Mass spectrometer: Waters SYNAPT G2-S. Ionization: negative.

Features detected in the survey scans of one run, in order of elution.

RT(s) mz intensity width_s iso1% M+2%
76 167.035 2.5e3 6 - -
76 188.986 2.3e3 7 - -
76 184.061 1.8e3 5 - -
76 277.002 1.6e3 4 - -
76 183.028 1.2e3 5 - -
76 191.055 9.4e2 3 - -
76 614.241 6.8e2 5 - -
76 145.050 5.8e2 3 - -
76 136.040 5.2e2 5 - -
76 346.074 2.6e2 10 - -
76 152.035 2.5e2 9 - -
77 202.071 2.9e3 5 - -
77 148.040 2.0e3 4 - -
77 243.097 1.5e3 4 - -
77 117.055 1.2e3 6 - -
77 470.095 1.0e3 5 - -
77 271.008 1.0e3 6 - -
77 343.067 9.8e2 5 - -
77 134.047 9.0e2 4 - -
77 227.019 7.9e2 5 - -
77 195.051 6.9e2 14 - -
77 323.098 6.7e2 6 - -
77 308.099 5.5e2 10 - -
77 158.081 5.3e2 6 - -
77 219.051 4.2e2 7 - -
77 287.088 2.4e2 9 - -
79 218.996 3.1e3 6 - -
79 481.069 2.9e3 6 - -
79 231.991 1.6e3 5 - -
79 263.022 1.6e3 6 - -
79 130.086 1.0e3 9 - -
79 303.029 8.4e2 6 - -
79 320.934 6.4e2 6 - -
79 313.054 3.9e2 5 - -
79 140.070 3.4e2 14 - -
80 383.118 2.4e3 7 - -
80 281.027 2.1e3 5 - -
80 258.991 1.6e3 5 - -
80 438.063 5.0e2 3 - -
80 355.065 4.7e2 10 - -
80 336.910 4.3e2 7 - -
80 520.108 3.7e2 6 - -
80 139.040 3.4e2 12 - -
80 466.105 2.5e2 12 - -
80 325.017 2.4e2 7 - -
81 244.998 2.5e3 13 - -
81 147.065 1.5e3 8 - -
81 250.039 1.4e3 7 - -
81 142.087 8.3e2 6 - -
81 246.005 5.6e2 5 - -
81 179.035 3.2e2 15 - -
81 343.914 2.6e2 15 - -
82 186.076 2.4e3 6 - -
82 108.045 2.1e3 3 - -
82 114.091 5.3e2 4 - -
83 141.018 9.9e2 4 - -
83 323.097 5.3e2 10 - -
84 248.970 1.2e3 6 - -
84 547.037 1.1e3 3 - -
84 230.012 8.6e2 4 - -
84 200.002 8.0e2 4 - -
84 155.034 7.6e2 6 - -
84 169.013 7.2e2 5 - -
84 391.081 6.1e2 5 - -
84 518.117 5.4e2 4 - -
84 206.048 4.1e2 9 - -
84 281.087 2.8e2 11 - -
85 252.054 2.9e3 4 - -
85 358.077 2.9e3 4 27 -
85 144.066 2.6e3 6 - -
85 143.034 1.6e3 4 - -
85 213.087 1.1e3 5 - -
85 639.141 9.4e2 5 - -
85 341.049 7.6e2 4 - -
85 259.092 6.5e2 10 - -
85 145.050 4.4e2 5 - -
85 100.076 4.3e2 11 - -
85 178.051 2.8e2 6 - -
85 195.075 2.6e2 3 - -
86 326.051 2.6e3 4 - -
86 663.129 6.9e2 4 - -
86 192.981 4.7e2 6 - -
86 492.186 3.2e2 4 - -
86 202.107 3.1e2 11 - -
86 292.140 2.7e2 4 - -
87 263.022 2.8e3 5 - -
87 493.083 2.1e3 5 - -
87 432.126 1.4e3 6 - -
87 652.081 1.3e3 4 - -
87 301.103 1.1e3 6 - -
87 200.092 1.1e3 7 - -
87 338.050 8.9e2 8 22 -
87 254.990 6.3e2 12 - -
87 657.095 5.2e2 4 - -
87 429.125 3.4e2 7 - -
87 410.070 2.8e2 5 - -
88 417.010 3.5e3 5 - -
88 424.036 3.2e3 6 16 -
88 218.996 3.2e3 5 - -
88 340.067 2.8e3 4 11 -
88 170.045 2.2e3 5 - -
88 344.099 2.1e3 6 - -
88 290.087 1.6e3 4 - -
88 205.071 1.6e3 7 - -
88 250.038 1.4e3 5 - -
88 126.055 1.2e3 6 - -
88 210.038 1.0e3 6 - -
88 398.146 9.9e2 5 - -
88 172.097 9.9e2 6 - -
88 278.070 9.2e2 9 - -
88 327.130 8.7e2 9 - -
88 141.054 8.2e2 4 - -
88 246.007 7.7e2 9 - -
88 341.108 6.9e2 9 - -
88 188.056 6.7e2 6 - -
88 179.055 4.9e2 5 - -
88 345.140 4.2e2 5 - -
88 197.093 4.1e2 5 - -
88 267.065 3.1e2 6 - -
88 341.087 2.6e2 9 - -
88 552.157 2.4e2 8 - -
90 116.035 2.8e3 4 - -
90 387.093 9.2e2 5 - -
90 469.543 5.7e2 7 - -
90 417.104 3.4e2 8 - -
91 485.090 2.7e3 3 19 -
91 219.077 2.3e3 4 - -
91 313.055 1.8e3 5 - -
91 245.060 1.4e3 5 - -
91 299.076 1.3e3 6 - -
91 561.075 1.1e3 4 - -
91 201.087 3.6e2 6 - -
91 462.066 2.3e2 8 - -
91 557.054 2.3e2 4 - -
92 213.087 3.6e3 3 - -
92 519.098 2.8e3 4 - -
92 145.098 1.8e3 3 - -
92 330.076 1.8e3 4 - -
92 241.045 1.7e3 4 25 -
92 261.054 1.1e3 5 - -
92 379.032 9.8e2 10 - -
92 675.106 8.8e2 3 - -
92 386.122 8.1e2 4 - -
92 183.022 6.8e2 4 - -
92 345.131 6.7e2 7 - -
92 479.082 6.5e2 7 - -
92 600.158 4.7e2 6 - -
92 339.030 4.2e2 11 - -
92 460.015 2.7e2 5 - -
93 120.012 4.1e3 4 - -
93 297.118 4.0e3 4 - -
93 265.092 3.8e3 5 - -
93 454.191 3.5e3 4 20 -
93 203.996 2.6e3 5 - -
93 251.113 1.9e3 5 - -
93 171.066 1.6e3 6 - -
93 266.033 9.7e2 8 - -
93 226.035 8.9e2 3 - -
93 413.117 5.8e2 4 - -
93 240.017 5.2e2 5 - -
93 203.055 4.6e2 14 - -
93 598.245 4.4e2 4 - -
93 264.081 4.1e2 4 - -
93 333.076 3.2e2 9 - -
93 233.010 3.2e2 7 - -
93 279.016 2.4e2 6 - -
94 162.022 4.2e3 6 - -
94 238.020 3.7e3 5 - -
94 277.001 2.5e3 8 - -
94 205.034 1.8e3 5 - -
94 440.082 1.6e3 4 30 -
94 280.973 1.6e3 6 - -
94 389.108 1.3e3 4 34 -
94 331.096 1.3e3 4 - -
94 227.056 1.1e3 3 - -
94 470.093 9.3e2 7 - -
94 145.013 9.2e2 6 - -
94 296.947 9.0e2 5 - -
94 215.001 8.5e2 7 - -
94 187.006 8.1e2 6 - -
94 145.050 7.8e2 6 - -
94 300.121 5.3e2 8 - -
95 220.975 1.7e3 4 - -
95 220.992 1.4e3 11 - -
95 172.061 1.4e3 11 - -
95 354.082 1.1e3 4 - -
95 341.145 9.2e2 5 - -
95 293.033 8.9e2 5 - -
95 192.980 7.3e2 5 - -
95 128.071 6.6e2 10 - -
95 757.251 6.2e2 4 - -
95 188.985 5.7e2 5 - -
95 306.120 4.3e2 11 - -
95 310.121 4.0e2 5 - -
96 338.091 3.8e3 3 - -
96 220.993 1.2e3 10 - -
96 243.050 8.8e2 7 - -
96 192.022 5.5e2 19 - -
96 135.044 4.8e2 4 - -
96 290.033 3.7e2 6 - -
